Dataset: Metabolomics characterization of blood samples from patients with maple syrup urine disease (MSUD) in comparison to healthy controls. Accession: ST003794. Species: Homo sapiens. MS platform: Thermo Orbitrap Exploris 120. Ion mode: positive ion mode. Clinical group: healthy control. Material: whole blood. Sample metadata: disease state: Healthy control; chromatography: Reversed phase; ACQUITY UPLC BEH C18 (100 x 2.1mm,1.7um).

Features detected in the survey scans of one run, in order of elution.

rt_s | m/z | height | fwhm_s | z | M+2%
136 | 454.374 | 1.1e6 | 4 | 1 | 5
136 | 576.332 | 6.0e5 | 3 | 1 | -
136 | 410.348 | 3.9e5 | 4 | 1 | -
136 | 322.295 | 2.0e5 | 5 | - | -
136 | 548.301 | 1.9e5 | 4 | 1 | -
136 | 327.251 | 1.7e5 | 4 | - | -
137 | 595.421 | 2.0e5 | 3 | 2 | -
137 | 551.897 | 1.7e5 | 4 | - | -
137 | 531.274 | 1.3e5 | 4 | 1 | -
137 | 529.382 | 4.0e5 | 4 | 2 | -
137 | 366.321 | 3.1e5 | 4 | 1 | -
137 | 415.303 | 1.7e5 | 3 | - | -
137 | 305.269 | 1.6e5 | 4 | - | -
137 | 371.277 | 1.3e5 | 4 | - | -
137 | 554.393 | 3.5e5 | 11 | - | -
137 | 573.409 | 2.5e5 | 4 | 2 | -
137 | 773.553 | 2.2e5 | 29 | - | -
137 | 485.356 | 5.6e5 | 4 | 2 | -
137 | 551.395 | 2.9e5 | 4 | 1 | -
138 | 487.834 | 1.7e5 | 4 | 2 | -
138 | 507.369 | 4.4e5 | 4 | 2 | -
138 | 463.343 | 5.7e5 | 4 | 2 | -
138 | 524.361 | 2.6e5 | 12 | - | -
138 | 443.807 | 1.5e5 | 5 | - | -
138 | 441.329 | 3.1e5 | 4 | 2 | -
139 | 594.377 | 5.5e5 | 7 | 1 | -
139 | 820.600 | 1.8e5 | 4 | 1 | -
139 | 465.820 | 1.6e5 | 4 | 2 | -
139 | 616.359 | 1.3e5 | 7 | - | -
139 | 545.341 | 2.6e5 | 14 | - | -
139 | 316.660 | 2.1e5 | 5 | - | -
139 | 296.648 | 1.7e5 | 5 | - | -
139 | 732.550 | 4.8e5 | 6 | 1 | -
139 | 776.574 | 3.0e5 | 5 | 1 | -
139 | 415.321 | 2.5e5 | 5 | 1 | -
139 | 618.247 | 2.1e5 | 12 | - | -
139 | 329.270 | 2.1e5 | 35 | - | -
139 | 523.300 | 2.0e5 | 9 | 2 | -
139 | 99.014 | 1.9e5 | 4 | - | -
139 | 476.275 | 1.7e5 | 22 | - | -
